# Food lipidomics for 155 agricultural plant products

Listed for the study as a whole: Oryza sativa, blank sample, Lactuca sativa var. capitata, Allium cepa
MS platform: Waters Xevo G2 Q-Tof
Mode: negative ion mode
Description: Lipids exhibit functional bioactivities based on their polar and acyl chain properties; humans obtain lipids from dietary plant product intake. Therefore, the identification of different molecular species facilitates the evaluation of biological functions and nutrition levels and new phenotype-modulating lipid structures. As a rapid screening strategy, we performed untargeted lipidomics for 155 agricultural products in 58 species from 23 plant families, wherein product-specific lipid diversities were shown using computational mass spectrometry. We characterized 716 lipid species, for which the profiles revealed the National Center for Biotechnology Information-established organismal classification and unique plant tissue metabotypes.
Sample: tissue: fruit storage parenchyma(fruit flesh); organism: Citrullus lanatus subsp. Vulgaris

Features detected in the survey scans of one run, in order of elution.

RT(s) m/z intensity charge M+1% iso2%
47 106.0412 2.3e2 - - -
47 210.9463 5.3e2 - - -
47 221.8444 4.7e2 - - -
47 144.8811 2.8e2 - - -
47 164.8349 1.9e2 - - -
47 320.7148 3.0e2 - - -
47 214.8811 4.6e2 - - -
47 146.9374 3.6e2 - - -
48 180.9268 2.4e2 - - -
48 341.0542 2.0e2 - - -
48 293.1739 4.2e2 - - -
48 182.9225 3.2e2 - - -
48 134.8626 2.8e2 - - -
48 243.8974 2.0e2 - - -
48 124.0492 1.5e2 - - -
48 109.0375 4.8e2 - - -
48 143.8623 4.6e2 - - -
48 241.9076 2.6e2 - - -
49 278.7385 1.8e2 - - -
49 214.8831 4.6e2 - - -
49 143.8664 2.3e2 - - -
50 149.9152 2.2e2 - - -
50 122.8996 1.8e2 - - -
50 125.8762 1.7e2 - - -
51 324.7194 2.2e2 - - -
51 169.8776 1.6e2 - - -
52 206.9757 2.9e2 - - -
52 148.0469 2.4e2 - - -
52 180.9257 2.4e2 - - -
52 210.9489 4.8e2 - - -
52 124.8922 1.6e2 - - -
52 199.8075 3.9e2 - - -
52 123.0555 2.3e2 - - -
52 182.9250 2.2e2 - - -
52 144.8837 2.1e2 - - -
52 261.8955 2.1e2 - - -
53 255.8229 2.3e2 - - -
53 149.9143 1.7e2 - - -
53 221.8468 5.0e2 - - -
53 109.0399 4.7e2 - - -
53 122.8952 2.9e2 - - -
53 195.9019 5.0e2 - - -
53 180.9234 2.5e2 - - -
54 144.8860 2.6e2 - - -
54 125.8747 1.7e2 - - -
54 219.8438 5.2e2 - - -
54 276.7409 1.7e2 - - -
54 180.9266 1.7e2 - - -
55 130.0445 2.0e2 - - -
55 214.8810 5.4e2 - - -
55 170.8796 3.2e2 - - -
55 143.8637 3.5e2 - - -
55 265.1466 3.1e2 - - -
55 134.8677 4.0e2 - - -
55 148.0536 2.2e2 - - -
55 107.0250 1.7e2 - - -
56 143.8681 4.0e2 - - -
56 169.8741 1.8e2 - - -
56 320.7175 1.8e2 - - -
56 322.7101 3.6e2 - - -
56 160.8435 5.2e2 - - -
56 257.8168 3.7e2 - - -
56 122.8955 3.1e2 - - -
56 239.0680 1.7e2 - - -
57 137.0104 2.6e2 - - -
57 210.9474 5.4e2 - - -
57 214.8784 4.6e2 - - -
57 144.8815 4.1e2 - - -
57 143.8631 3.4e2 - - -
57 195.9088 3.3e2 - - -
57 206.9696 1.9e2 - - -
57 134.9862 1.6e2 - - -
57 180.9214 2.6e2 - - -
57 243.9007 3.9e2 - - -
57 123.0574 1.9e2 - - -
58 191.8546 2.5e2 - - -
58 257.8151 3.8e2 - - -
59 297.8683 1.5e2 - - -
59 257.8216 3.6e2 - - -
59 216.8786 2.3e2 - - -
59 137.0133 3.5e2 - - -
59 201.8045 1.7e2 - - -
60 160.8404 3.6e2 - - -
60 195.9061 2.6e2 - - -
60 143.8657 4.8e2 - - -
60 210.9449 3.5e2 - - -
60 148.0532 2.1e2 - - -
60 141.8706 4.3e2 - - -
60 178.9767 2.6e2 - - -
60 102.9492 2.2e2 - - -
61 206.9740 3.3e2 - - -
61 130.0424 2.8e2 - - -
61 214.8819 4.0e2 - - -
61 125.8688 3.4e2 - - -
61 261.8905 2.1e2 - - -
61 243.9018 4.1e2 - - -
61 265.1489 3.8e2 - - -
61 322.7173 2.7e2 - - -
62 189.8590 5.5e2 - - -
62 134.0357 1.9e2 - - -
